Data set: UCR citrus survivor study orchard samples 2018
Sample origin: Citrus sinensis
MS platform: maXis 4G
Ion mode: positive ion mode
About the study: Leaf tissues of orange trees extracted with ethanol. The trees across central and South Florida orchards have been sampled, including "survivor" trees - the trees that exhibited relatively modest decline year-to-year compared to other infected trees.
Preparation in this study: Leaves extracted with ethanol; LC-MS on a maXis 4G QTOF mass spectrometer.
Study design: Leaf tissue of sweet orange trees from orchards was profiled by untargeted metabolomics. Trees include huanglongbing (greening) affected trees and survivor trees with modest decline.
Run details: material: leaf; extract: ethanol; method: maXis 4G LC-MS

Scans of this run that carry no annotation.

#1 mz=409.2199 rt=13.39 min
**small [up to 20%]** 108.0564,121.0247,121.0982,123.0411,127.0744,151.1467,163.0699,167.0344,169.0479,180.0771,183.1359,193.0829,209.0756,210.0913,221.0737,221.1147,221.1571,223.0972,238.1130,244.0618,265.1085,278.1350,282.8436,284.0673,347.1379,349.3188,352.1933,361.3231,395.8585,407.2775
**large [over 20%]** 157.1009,251.1252,407.1970,407.2431,407.3145,409.2188

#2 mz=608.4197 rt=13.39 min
**small [up to 20%]** 97.1029,121.1004,137.0535,177.0872,179.0714,191.0651,203.0258,211.0913,213.0398,225.1118,231.1800,235.1332,253.1282,253.1490,291.1570,293.1281,295.1404,301.0829,310.3076,323.1431,324.1526,347.1792,365.1222,464.1874,510.4922,592.4091,605.2720,605.4345,606.3122
**large [over 20%]** 97.0641,349.1411,365.2268,585.5292,605.3524,606.3881,608.4161

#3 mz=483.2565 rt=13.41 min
**small [up to 20%]** 104.0719,120.9672,120.9838,165.0891,183.0660,221.1496,228.0484,248.9771,251.0583,269.1009,311.1541,313.1956,351.1842,362.1627,369.1515,381.1396,423.1220
**large [over 20%]** 123.0431,137.0571,140.0767,177.0874,195.0981,215.0376,223.0999,239.0903,243.0990,243.1721,255.1308,259.0969,267.1239,269.1465,279.1660,295.1469,481.2396,481.5183,483.2579

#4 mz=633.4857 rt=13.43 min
**small [up to 20%]** 81.0727,110.0679,121.0610,121.1058,123.0418,155.1789,189.1286,196.1019,197.0815,223.0909,229.0815,237.1093,269.0757,295.1240,297.1298,298.1767,311.1477,321.2150,404.1904,407.2075,415.0171,417.2063,435.2460,465.3487,515.0026,557.2935,629.5225,630.3253,630.5414,630.5801,631.3239,631.3890,631.4650,631.5139,631.5662
**large [over 20%]** 633.4865

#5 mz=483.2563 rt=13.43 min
**small [up to 20%]** 123.0432,124.0436,125.0186,133.0840,139.0758,164.0755,176.9721,177.0902,179.0691,181.0853,191.0658,193.0861,223.1184,227.0668,235.0996,237.1076,252.0917,273.2232,291.1952,295.1185,311.1520,325.1594,331.1389,345.2418,349.1183,351.0017,356.1773,371.1682,393.1907,424.2832,433.2182,480.2838
**large [over 20%]** 195.0997,209.0805,283.1122,481.2418

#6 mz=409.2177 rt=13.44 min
**small [up to 20%]** 110.1034,139.0770,155.0147,157.0146,166.0600,176.9969,185.0505,193.0869,203.1779,205.1973,207.0893,213.0605,221.1455,224.0917,235.0918,236.0957,247.0016,254.1996,262.1275,267.1199,277.1079,288.0050,293.1359,294.1807,335.2035,349.2078,407.2735
**large [over 20%]** 123.0400,179.0681,179.1056,223.0882,237.1015,351.1788,407.1888,407.2419,409.2221

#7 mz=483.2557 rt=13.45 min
**small [up to 20%]** 109.0990,116.0711,121.0614,187.0337,197.0842,210.0845,211.0932,223.0995,231.0558,231.0966,235.1275,251.1036,252.0882,253.0988,259.1017,267.1202,292.9928,294.1375,295.1511,325.1435,335.1856,352.1287,367.1761,411.2192,413.1882,419.2422,481.5273
**large [over 20%]** 123.0419,179.0717,237.1045,243.1729,251.0714,463.3525,480.2508,481.2414,483.2576

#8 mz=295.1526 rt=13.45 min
**small [up to 20%]** 90.9781,112.9813,123.0412,123.0781,123.1187,137.0585,146.9956,147.1178,155.1043,161.0221,161.0830,163.0731,163.1515,177.1388,179.0703,195.0997,207.0543,207.1006,226.9466,233.1114,235.0985,235.1371,235.1839,236.1283,238.1179,241.0781,245.1307,256.2641,265.1043,277.1873,286.0164,293.2067
**large [over 20%]** 237.1126,293.1393,293.1727,295.1494

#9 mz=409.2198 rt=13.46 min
**small [up to 20%]** 95.0879,124.0440,155.1090,165.0493,178.1286,183.0625,205.0808,209.0764,210.0814,235.1341,237.1110,241.0432,251.1354,253.1068,277.1373,283.1075,307.1475,325.1600,331.7755,335.1862,340.9759,347.1804,350.1516,353.1872,360.8714,366.1718,367.8218,384.0534,387.0830,407.3185
**large [over 20%]** 179.1049,349.2047,407.1725,407.1985,407.2401,409.2171

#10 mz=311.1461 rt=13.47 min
**small [up to 20%]** 80.9480,83.0099,112.0759,123.0412,124.0431,125.0210,137.0588,145.0719,155.0634,179.0690,185.0601,187.0362,189.0551,195.0852,199.0716,201.0584,213.0405,222.1235,224.0945,228.0394,235.0955,243.0617,245.0857,249.1475,253.1434,257.0742,268.1036,271.0951,272.0027,295.2316,309.1614
**large [over 20%]** 181.0836,237.1132,251.1231,309.1314,311.1484

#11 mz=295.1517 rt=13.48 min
**small [up to 20%]** 90.9763,105.0095,121.0610,123.0723,125.0555,137.0560,147.0859,159.0425,164.1172,175.0428,177.0949,179.0694,195.0976,206.0807,209.1126,213.0539,221.1181,233.2225,236.1310,237.1073,237.1508,238.1200,247.1597,249.1076,251.1250,256.2557,266.0524,280.1013,293.1367,293.1859
**large [over 20%]** 295.1535

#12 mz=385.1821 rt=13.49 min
**small [up to 20%]** 80.9460,85.0671,121.0629,124.0461,125.0164,137.0567,139.0406,151.0669,163.0713,179.1430,183.0639,197.0750,207.1336,211.0838,213.1150,224.1005,237.1282,259.0968,293.1493,312.1510,317.1046,323.1751,329.1651,335.1470,345.2260,356.1031,382.2978,383.1396
**large [over 20%]** 123.0434,222.1232,253.1104,255.1178,311.1475,383.1737,383.2411,385.1844
